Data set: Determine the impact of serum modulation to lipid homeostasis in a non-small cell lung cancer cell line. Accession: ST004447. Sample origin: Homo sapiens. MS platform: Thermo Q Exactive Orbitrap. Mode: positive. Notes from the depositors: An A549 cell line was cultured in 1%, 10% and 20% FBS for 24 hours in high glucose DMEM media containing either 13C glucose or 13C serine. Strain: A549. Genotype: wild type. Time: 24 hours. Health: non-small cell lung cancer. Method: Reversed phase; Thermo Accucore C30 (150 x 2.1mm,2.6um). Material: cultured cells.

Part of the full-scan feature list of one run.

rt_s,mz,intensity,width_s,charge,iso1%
1369,911.750,1.3e5,8,-,-
1370,871.748,6.9e5,6,1,64
1370,883.788,5.4e5,5,1,57
1370,885.672,4.7e5,6,1,64
1370,877.769,4.6e5,6,1,81
1370,868.738,3.8e5,6,1,73
1370,913.818,3.8e5,9,1,52
1370,875.762,3.7e5,6,1,67
1370,891.815,2.7e5,6,1,54
1370,874.759,2.5e5,5,-,-
1370,921.843,1.1e5,8,-,-
1370,918.692,1.1e5,7,-,-
1370,895.757,1.0e6,8,-,-
1370,754.691,2.5e5,20,1,54
1371,806.722,1.3e5,17,-,-
1371,1027.833,6.5e5,6,1,54
1371,1022.816,3.4e5,6,1,77
1372,847.748,1.7e5,12,1,56
1373,1025.825,5.8e5,7,1,77
1373,1009.843,2.8e5,6,1,72
1373,1005.832,1.9e5,6,1,76
1373,949.795,1.1e6,10,1,73
1373,946.785,5.6e5,10,1,67
1373,550.592,2.0e5,6,1,32
1373,954.750,1.3e5,8,-,-
1374,1001.818,5.7e5,8,1,59
1374,1013.856,1.5e5,6,-,-
1374,1007.837,2.4e5,6,1,84
1375,796.738,3.8e5,7,1,46
1375,955.753,1.1e5,7,1,59
1378,573.569,1.2e5,29,-,-
1379,770.723,1.1e5,6,1,72
1380,975.811,5.7e5,8,-,-
1380,972.800,3.1e5,10,-,-
1383,896.770,6.3e5,10,-,-
1383,909.813,4.4e5,16,-,-
1383,873.764,4.3e5,9,1,57
1383,879.784,1.9e5,9,1,75
1384,881.791,2.5e5,7,1,64
1384,878.780,1.4e5,6,-,-
1384,904.732,1.3e5,16,1,48
1384,870.754,2.6e5,8,-,-
1384,885.803,1.8e5,6,1,56
1384,661.660,1.2e5,33,-,-
1385,610.595,2.5e5,326,-,-
1385,937.795,6.4e5,8,1,59
1385,762.603,3.9e5,13,1,53
1386,934.786,2.2e5,8,1,66
1387,1024.831,1.2e5,8,1,97
1387,1028.843,1.8e5,6,-,-
1388,823.749,1.1e6,10,1,52
1388,831.775,8.1e5,11,-,-
1388,911.780,7.0e5,6,1,55
1388,829.768,6.2e5,12,1,64
1388,803.753,4.1e5,8,-,-
1388,837.795,3.5e5,13,-,-
1388,828.765,3.3e5,10,-,-
1388,908.770,3.1e5,8,1,68
1388,836.791,2.7e5,12,-,-
1388,800.742,1.9e5,8,-,-
1388,919.807,1.7e5,8,1,63
1388,917.799,1.4e5,8,1,72
1388,847.828,1.3e5,13,-,-
1388,915.794,1.1e5,6,1,78
1388,1010.855,1.1e5,5,-,-
1388,1001.826,8.0e5,6,1,71
1388,805.759,5.5e5,8,1,56
1388,794.723,4.6e5,12,-,-
1388,809.773,4.4e5,9,1,58
1388,998.816,4.1e5,6,1,87
1388,813.786,3.8e5,9,1,54
1388,817.799,2.6e5,9,1,43
1388,801.746,2.6e5,9,-,-
1388,841.808,2.5e5,13,1,55
1388,802.749,2.4e5,8,-,-
1389,821.813,1.6e5,8,-,-
1389,828.704,1.6e5,9,1,53
1390,833.782,7.1e5,11,1,51
1390,832.778,4.4e5,12,-,-
1390,821.741,4.2e5,15,-,-
1390,804.757,3.0e5,8,-,-
1390,845.821,1.6e5,13,1,62
1390,369.351,1.3e5,13,-,-
1390,797.732,4.6e5,8,1,56
1390,827.762,4.3e5,10,-,-
1390,839.802,3.0e5,12,1,59
1390,795.726,2.4e5,12,-,-
1390,838.798,2.0e5,12,-,-
1390,863.810,1.8e5,20,-,-
1390,789.777,1.3e5,5,-,-
1390,1011.858,1.1e5,6,-,-
1390,791.784,1.1e5,5,-,-
1391,976.814,3.9e5,19,-,-
1391,781.751,1.4e5,6,-,-
1391,854.719,1.4e5,14,1,66
1391,773.661,1.3e5,9,1,61
1391,783.757,1.3e5,6,-,-
1391,984.840,1.2e5,6,-,-
1391,849.764,1.1e6,15,1,51
1391,820.738,7.4e5,15,-,-
1391,846.754,5.4e5,20,-,-
1391,835.789,5.2e5,12,-,-
1391,935.828,4.7e5,10,-,-
1391,985.844,1.5e5,8,1,69
1392,768.707,1.1e6,8,1,48
1392,932.818,2.5e5,11,-,-
1392,865.818,1.3e5,18,1,65
1392,927.802,6.8e5,17,-,-
1392,934.825,2.5e5,11,-,-
1392,853.777,2.1e5,17,1,76
1392,822.745,1.8e5,11,-,-
1392,844.818,1.3e5,11,-,-
1393,922.785,6.2e5,18,-,-
1393,857.791,3.7e5,18,1,68
1393,855.784,3.3e5,15,1,73
1393,847.757,3.1e5,20,1,50
1393,861.804,2.7e5,21,1,53
1393,930.749,1.4e5,20,-,-
1394,915.833,1.6e5,8,1,56
1397,1029.848,2.5e5,12,1,73
1397,1027.840,2.2e5,12,-,-
1398,1024.831,1.5e5,12,1,83
1399,593.568,3.3e5,732,-,-
1399,757.727,1.3e5,6,1,58
1400,561.559,1.2e5,25,-,-
1401,936.800,1.2e5,5,-,-
1402,322.174,1.3e5,99,-,-
1403,1055.863,2.2e5,6,1,62
1403,1053.855,1.5e5,8,1,86
1404,872.769,4.4e5,23,-,-
1404,913.795,2.7e5,9,1,75
1404,1091.805,1.6e5,7,2,159
1404,941.817,1.2e5,6,-,-
1404,1050.846,1.2e5,3,1,75
1404,552.274,1.1e5,230,-,-
1404,1000.831,2.2e5,7,-,-
1404,910.785,1.4e5,9,-,-
1405,956.765,1.0e6,6,1,65
1405,957.829,6.8e5,7,1,75
1405,972.800,4.9e5,6,1,71
1405,1004.844,2.8e5,7,-,-
1405,969.729,1.2e5,7,1,77
1405,961.843,9.4e5,8,1,61
1405,959.837,8.3e5,7,1,70
1405,965.857,5.2e5,8,1,55
1405,953.755,4.2e5,7,1,65
1405,972.739,3.0e5,7,1,75
1406,935.768,2.3e5,7,-,-
1407,943.854,7.1e5,7,1,56
1407,940.783,5.5e5,6,1,49
1407,927.741,5.5e5,7,1,71
1407,956.826,4.8e5,9,-,-
1407,845.790,2.3e5,11,1,60
1407,630.191,2.3e5,657,-,-
1407,861.773,1.4e5,16,-,-
1407,983.844,1.2e5,10,-,-
1407,985.852,1.1e5,9,-,-
1407,588.316,1.1e5,188,-,-
1408,930.750,1.1e6,7,1,68
1408,947.867,4.9e5,7,1,50
1408,938.777,4.6e5,7,1,67
1408,863.779,4.5e5,13,1,74
1408,974.814,3.7e5,14,-,-
1408,946.723,3.6e5,6,1,57
1408,436.217,3.2e5,970,-,-
1408,943.713,1.8e5,6,1,85
1408,841.776,1.4e5,10,1,74
1408,705.580,1.3e5,6,-,-
1408,960.776,1.3e5,7,-,-
1408,946.804,1.2e5,6,-,-
1408,888.822,1.1e5,17,-,-
1408,763.593,1.1e5,16,-,-
1408,700.625,1.0e6,7,1,49
1408,837.763,5.4e5,9,1,60
1408,936.770,3.7e5,7,1,73
1408,808.738,3.1e5,13,1,58
1408,683.599,2.0e5,7,-,-
1408,329.210,1.5e5,34,-,-
1408,587.587,1.3e5,27,-,-
1408,394.196,1.2e5,39,-,-
1408,688.585,1.2e5,6,-,-
1408,424.363,1.2e5,83,-,-
1408,580.528,1.1e5,5,-,-
1408,322.174,1.1e5,23,-,-
1409,875.779,6.7e5,24,1,59
1409,923.859,4.8e5,7,1,50
1409,417.729,2.3e5,162,-,-
1409,617.633,1.9e5,26,1,51
1409,630.331,1.9e5,21,-,-
1409,819.773,1.5e5,9,1,71
1409,849.802,1.4e5,10,-,-
1409,851.252,1.3e5,16,-,-
1409,588.352,1.2e5,35,-,-
1409,1280.349,1.2e5,19,-,-
1409,888.443,1.1e5,57,-,-
1409,540.503,9.3e5,6,1,33
1409,834.698,5.3e5,7,1,60
1409,978.828,4.6e5,12,-,-
1409,841.800,3.9e5,6,1,62
1409,834.753,3.8e5,13,1,70
